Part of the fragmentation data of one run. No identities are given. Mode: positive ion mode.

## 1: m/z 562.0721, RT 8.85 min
{"masses": [77.063, 81.030, 115.079, 117.091, 118.094, 184.886, 186.123, 215.087, 215.144, 233.180, 244.168, 245.059, 267.169, 273.185, 281.295, 282.268, 291.219, 293.225, 302.211, 310.318, 327.339, 331.224, 332.205, 409.266, 496.348, 558.445, 559.383, 560.382],
 "heights": [12.6, 17.2, 19.4, 100.0, 16.2, 11.7, 12.9, 12.9, 25.6, 31.1, 12.9, 10.4, 10.4, 14.6, 12.0, 21.0, 12.0, 12.9, 10.4, 45.3, 21.7, 10.7, 10.4, 14.9, 12.3, 10.7, 76.1, 28.5]}

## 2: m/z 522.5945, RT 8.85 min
{"masses": [117.096, 151.077, 153.003, 155.110, 172.016, 177.161, 190.901, 191.902, 192.901, 208.921, 215.168, 217.101, 223.065, 257.115, 268.998, 301.062, 304.721, 307.101, 359.030, 418.395, 446.324, 455.396, 475.831, 495.836, 519.386, 519.602, 520.575, 522.600],
 "heights": [3.1, 3.3, 2.7, 3.4, 3.1, 3.4, 14.0, 5.0, 2.5, 3.7, 2.8, 3.1, 5.4, 2.8, 2.5, 7.8, 3.1, 2.8, 2.6, 2.7, 2.7, 2.9, 2.5, 3.0, 2.6, 2.5, 3.0, 100.0]}

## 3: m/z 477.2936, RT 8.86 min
{"masses": [75.027, 137.008, 147.044, 153.001, 167.076, 171.012, 172.018, 178.158, 223.109, 228.273, 253.040, 268.099, 277.933, 309.104, 342.317, 365.024, 365.168, 384.181, 392.308, 394.370, 419.229, 421.230, 422.231, 431.346, 434.293, 474.304, 475.285, 475.408],
 "heights": [28.1, 36.7, 25.2, 46.8, 28.8, 25.2, 21.6, 24.5, 21.6, 20.9, 47.5, 21.6, 23.0, 55.4, 20.9, 37.4, 68.4, 30.2, 28.1, 26.6, 28.8, 100.0, 48.9, 30.2, 21.6, 22.3, 47.5, 74.1]}

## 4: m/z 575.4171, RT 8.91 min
{"masses": [80.954, 81.034, 85.104, 117.092, 133.082, 147.104, 157.099, 175.132, 185.152, 190.904, 215.140, 221.157, 233.176, 234.161, 258.994, 259.232, 291.210, 310.310, 355.085, 491.267, 494.566, 529.250, 571.713, 572.059, 573.034, 573.365, 573.475, 575.412],
 "heights": [8.6, 7.9, 7.2, 19.5, 6.6, 9.0, 6.8, 13.8, 7.2, 6.8, 7.0, 7.7, 16.7, 7.7, 7.0, 7.7, 11.6, 14.5, 6.8, 6.8, 6.8, 7.0, 8.6, 10.7, 14.9, 11.0, 7.2, 100.0]}

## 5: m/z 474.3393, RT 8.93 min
{"masses": [81.033, 93.071, 131.083, 143.961, 150.873, 153.000, 171.011, 171.118, 172.016, 175.015, 175.133, 177.056, 195.183, 214.112, 221.098, 233.168, 239.115, 251.052, 269.785, 299.176, 344.261, 357.151, 363.169, 367.707, 427.270, 433.409, 471.332, 472.344],
 "heights": [16.5, 15.8, 15.2, 13.3, 15.8, 26.0, 46.2, 15.2, 14.6, 21.5, 24.7, 15.2, 15.2, 16.5, 24.0, 13.3, 36.7, 30.4, 13.9, 18.4, 17.1, 16.5, 27.9, 13.3, 13.3, 13.3, 100.0, 62.6]}

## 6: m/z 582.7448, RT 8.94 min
{"masses": [81.032, 87.043, 115.078, 157.135, 210.972, 215.151, 229.223, 233.174, 244.167, 255.158, 266.830, 271.956, 279.268, 280.259, 281.290, 282.279, 283.283, 297.291, 298.875, 299.307, 331.220, 331.958, 349.952, 455.990, 475.992, 521.009, 535.522, 558.014],
 "heights": [61.9, 19.7, 25.0, 24.3, 19.7, 25.7, 23.0, 59.9, 42.8, 19.1, 30.9, 23.0, 19.1, 55.9, 31.6, 71.7, 34.2, 23.7, 21.1, 19.7, 44.1, 21.1, 19.1, 29.0, 24.3, 19.1, 30.9, 100.0]}

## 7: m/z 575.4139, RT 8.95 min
{"masses": [81.031, 101.093, 108.084, 115.073, 117.092, 157.121, 175.131, 186.095, 186.127, 195.145, 233.176, 244.169, 273.184, 291.219, 303.213, 326.061, 329.748, 479.261, 487.327, 488.339, 545.376, 566.513, 572.028, 572.419, 573.315, 573.363, 573.421, 575.417],
 "heights": [12.5, 17.9, 11.2, 12.8, 89.6, 27.7, 72.7, 11.2, 52.0, 13.1, 36.5, 21.3, 17.3, 20.7, 12.5, 13.1, 10.6, 12.2, 20.7, 14.3, 16.1, 15.5, 35.0, 13.7, 18.5, 23.1, 15.5, 100.0]}

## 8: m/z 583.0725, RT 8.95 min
{"masses": [81.031, 99.079, 117.090, 146.089, 168.004, 175.134, 215.145, 221.201, 248.915, 273.189, 280.262, 283.281, 284.286, 313.958, 319.887, 331.235, 380.244, 438.284, 447.272, 455.984, 458.258, 475.990, 535.510, 536.511, 558.013, 559.365, 580.383, 581.383],
 "heights": [28.0, 11.1, 28.6, 10.2, 9.6, 39.5, 21.7, 10.5, 18.4, 16.6, 27.4, 12.0, 11.4, 10.2, 9.6, 16.0, 10.8, 9.6, 9.6, 11.1, 10.2, 10.5, 12.6, 13.9, 100.0, 11.4, 10.8, 10.8]}

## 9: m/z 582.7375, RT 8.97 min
{"masses": [81.031, 87.042, 89.048, 99.079, 117.091, 159.124, 175.133, 187.121, 215.145, 233.176, 243.941, 259.850, 282.280, 289.939, 299.310, 302.222, 308.291, 371.216, 389.257, 431.291, 447.289, 455.983, 475.989, 496.013, 515.294, 558.014, 563.544, 572.408],
 "heights": [56.7, 18.9, 15.8, 15.3, 100.0, 16.7, 25.7, 15.8, 38.3, 38.3, 14.9, 16.2, 68.9, 16.7, 32.9, 19.8, 27.5, 16.7, 18.5, 16.2, 23.0, 17.6, 19.8, 19.4, 15.8, 55.4, 27.9, 22.5]}

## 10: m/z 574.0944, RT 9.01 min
{"masses": [81.031, 83.086, 99.080, 101.060, 108.088, 115.073, 117.091, 157.125, 175.134, 186.124, 195.806, 204.155, 215.143, 233.173, 244.170, 262.197, 273.183, 291.218, 309.230, 349.257, 360.759, 382.297, 389.249, 444.490, 490.002, 505.329, 561.375, 572.033],
 "heights": [22.0, 6.4, 14.6, 7.6, 10.7, 14.8, 100.0, 8.9, 52.8, 30.4, 6.6, 14.4, 34.8, 37.0, 12.9, 10.4, 7.5, 25.9, 6.6, 8.6, 6.4, 6.6, 7.3, 6.4, 6.6, 7.5, 7.3, 27.5]}

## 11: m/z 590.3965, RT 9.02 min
{"masses": [81.030, 99.079, 117.091, 171.176, 175.137, 215.146, 247.823, 270.710, 271.991, 283.096, 291.217, 309.247, 310.312, 311.308, 312.269, 343.217, 363.925, 445.283, 486.467, 508.873, 518.226, 531.235, 587.054, 587.549, 588.393, 588.550, 588.883, 590.396],
 "heights": [7.4, 11.0, 48.0, 5.7, 17.8, 16.2, 5.8, 6.3, 5.5, 7.2, 5.8, 5.7, 25.0, 8.3, 5.4, 6.1, 7.4, 7.4, 5.4, 5.7, 5.7, 6.3, 11.6, 83.5, 6.6, 29.0, 14.0, 100.0]}

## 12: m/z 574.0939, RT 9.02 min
{"masses": [81.031, 87.042, 99.082, 115.073, 117.091, 133.083, 146.113, 157.123, 160.141, 175.133, 176.139, 186.128, 215.146, 223.148, 233.175, 234.178, 235.186, 244.162, 273.175, 291.215, 349.262, 389.254, 407.309, 447.293, 489.997, 556.424, 571.472, 572.033],
 "heights": [27.3, 13.8, 14.8, 12.5, 100.0, 13.5, 14.6, 15.2, 12.1, 72.7, 9.2, 48.5, 23.2, 10.5, 34.1, 9.2, 10.3, 13.8, 9.0, 20.3, 10.7, 13.8, 9.0, 9.4, 9.9, 13.3, 9.0, 27.5]}

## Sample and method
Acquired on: maXis
Study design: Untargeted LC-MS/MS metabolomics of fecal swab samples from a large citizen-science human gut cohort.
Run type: blank
Title: AmericanGut3K dataset
